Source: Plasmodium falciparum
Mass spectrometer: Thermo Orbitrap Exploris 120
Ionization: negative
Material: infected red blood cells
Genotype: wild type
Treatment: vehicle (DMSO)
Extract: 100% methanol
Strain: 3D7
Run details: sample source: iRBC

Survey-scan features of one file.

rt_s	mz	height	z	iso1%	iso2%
666	246.062	1.1e7	-	-	-
666	98.967	1.8e6	-	-	-
666	132.868	1.1e6	-	-	-
667	134.895	5.1e6	-	-	-
669	146.046	2.1e7	-	-	-
669	247.094	3.8e6	1	9	-
669	132.868	1.2e6	-	-	-
669	247.065	1.1e6	-	-	-
669	228.051	9.2e5	-	-	-
669	110.985	7.9e5	-	-	-
670	218.035	3.0e6	1	5	35
671	490.306	3.4e6	-	-	-
671	168.043	2.5e6	1	5	-
671	383.100	2.0e6	1	12	-
671	128.035	1.5e6	-	-	-
671	367.105	1.4e6	1	12	-
672	98.967	3.5e6	-	-	-
672	147.049	2.3e6	-	-	-
674	196.054	1.4e6	1	20	-
674	329.112	1.2e6	1	14	-
674	193.816	9.5e5	-	-	-
675	197.808	2.2e7	1	2	51
675	195.811	1.6e7	-	-	-
675	162.839	3.2e6	-	-	-
675	160.842	3.2e6	-	-	-
675	201.802	2.0e6	-	-	-
675	102.056	1.6e6	1	4	-
676	171.006	1.8e6	-	-	-
676	195.051	2.3e7	-	-	-
676	128.035	2.7e6	1	5	-
676	300.120	1.2e6	1	16	-
677	146.046	7.2e7	1	5	1
677	98.967	4.8e6	-	-	-
677	315.081	9.5e5	1	15	-
678	134.895	8.7e6	-	-	-
678	162.839	5.8e6	-	-	-
678	160.842	5.6e6	-	-	-
678	89.024	2.9e6	-	-	-
678	136.892	2.8e6	-	-	-
678	164.836	1.8e6	-	-	-
680	426.022	4.1e6	1	10	5
681	145.062	2.8e6	-	-	-
682	318.060	1.5e6	1	12	-
682	523.077	1.4e6	1	15	28
682	265.083	7.7e5	-	-	-
683	487.306	4.5e7	1	26	33
683	171.006	2.2e7	1	3	1
683	371.219	6.1e6	1	16	-
683	385.234	3.8e6	1	18	3
683	421.211	1.9e6	1	24	31
683	429.058	1.8e6	-	-	-
683	291.200	1.1e6	1	17	5
683	329.153	1.1e6	1	22	38
683	211.001	9.0e5	1	8	-
683	193.065	7.9e5	-	-	-
684	215.033	5.5e7	1	7	34
684	713.474	1.7e7	1	38	31
684	298.070	1.6e7	1	8	1
684	293.176	3.5e6	1	20	2
684	343.020	1.7e6	1	9	-
684	79.276	8.1e5	-	-	-
684	248.984	7.8e5	-	-	-
685	275.054	1.2e6	1	10	33
685	96.970	1.4e7	1	1	36
685	145.062	5.1e6	1	6	-
686	132.030	3.3e7	-	-	-
686	606.075	4.1e6	1	20	4
687	322.055	1.6e6	1	7	-
687	495.042	7.8e5	1	11	-
688	197.808	4.4e7	1	2	49
688	195.811	3.4e7	-	-	-
688	89.024	4.6e6	-	-	-
688	201.802	4.2e6	-	-	-
688	193.816	1.8e6	-	-	-
688	112.986	9.9e5	-	-	-
688	304.044	9.4e5	-	-	-
689	96.970	1.4e7	-	-	-
689	134.895	1.0e7	-	-	-
689	160.842	8.2e6	1	3	106
689	164.836	2.9e6	1	3	11
689	135.895	9.7e5	-	-	-
690	243.099	4.6e6	-	-	-
690	267.072	1.1e6	-	-	-
691	323.029	9.2e6	1	10	2
692	132.030	5.4e7	1	4	1
694	132.030	5.8e7	1	4	1
694	261.038	4.9e6	1	7	2
694	261.138	3.3e6	1	12	31
694	88.040	2.0e6	-	-	-
694	287.050	1.4e6	1	9	-
695	89.024	5.0e6	-	-	-
695	96.970	8.9e6	-	-	-
695	259.022	2.9e6	1	6	-
696	232.046	1.5e6	-	-	-
696	584.367	1.1e6	1	36	7
696	237.124	8.7e5	-	-	-
697	94.981	1.9e6	-	-	-
698	134.895	1.1e7	-	-	-
698	136.892	3.3e6	-	-	-
698	347.040	2.3e6	1	12	-
